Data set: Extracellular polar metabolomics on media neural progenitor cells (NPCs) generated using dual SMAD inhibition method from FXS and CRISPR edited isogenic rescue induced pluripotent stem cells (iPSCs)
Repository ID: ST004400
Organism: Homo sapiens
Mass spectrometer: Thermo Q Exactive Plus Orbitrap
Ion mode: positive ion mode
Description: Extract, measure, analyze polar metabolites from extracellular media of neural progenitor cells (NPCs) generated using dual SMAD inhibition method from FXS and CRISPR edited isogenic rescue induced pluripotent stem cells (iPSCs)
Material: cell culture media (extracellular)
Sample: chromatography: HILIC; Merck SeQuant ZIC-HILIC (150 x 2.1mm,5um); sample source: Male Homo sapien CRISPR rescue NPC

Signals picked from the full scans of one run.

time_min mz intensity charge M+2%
2.81 171.185 1.4e5 - -
2.81 609.388 9.6e4 - -
2.81 393.209 6.9e4 - -
2.83 89.060 3.7e5 - -
2.83 314.180 2.5e5 - -
2.83 168.123 1.8e5 - -
2.83 120.056 1.4e5 - -
2.83 119.084 7.3e4 - -
2.83 111.044 6.7e4 - -
2.86 534.311 1.7e5 - -
2.86 189.052 9.6e4 - -
2.86 231.063 6.7e4 - -
2.86 179.081 6.5e4 - -
2.86 674.344 6.2e4 - -
2.86 149.082 5.6e4 - -
2.88 91.055 4.7e5 - -
2.88 402.233 2.9e5 - -
2.88 423.162 1.5e5 - -
2.88 228.120 1.0e5 - -
2.88 335.130 9.4e4 - -
2.88 416.212 6.6e4 - -
2.88 182.048 5.9e4 - -
2.90 170.064 1.1e5 - -
2.90 146.165 7.8e4 - -
2.90 118.091 7.3e4 - -
2.90 599.267 6.6e4 - -
2.93 178.114 1.7e5 - -
2.95 296.044 6.5e4 - -
2.98 221.017 1.1e5 - -
2.98 305.303 7.9e4 - -
2.98 158.117 6.8e4 - -
3.00 310.248 4.0e5 - -
3.00 565.362 1.1e5 - -
3.00 122.077 7.3e4 - -
3.02 115.076 1.1e5 - -
3.02 125.038 7.6e4 - -
3.02 72.045 7.0e4 - -
3.05 91.055 5.3e5 - -
3.05 304.299 3.2e5 - -
3.05 162.076 1.0e5 - -
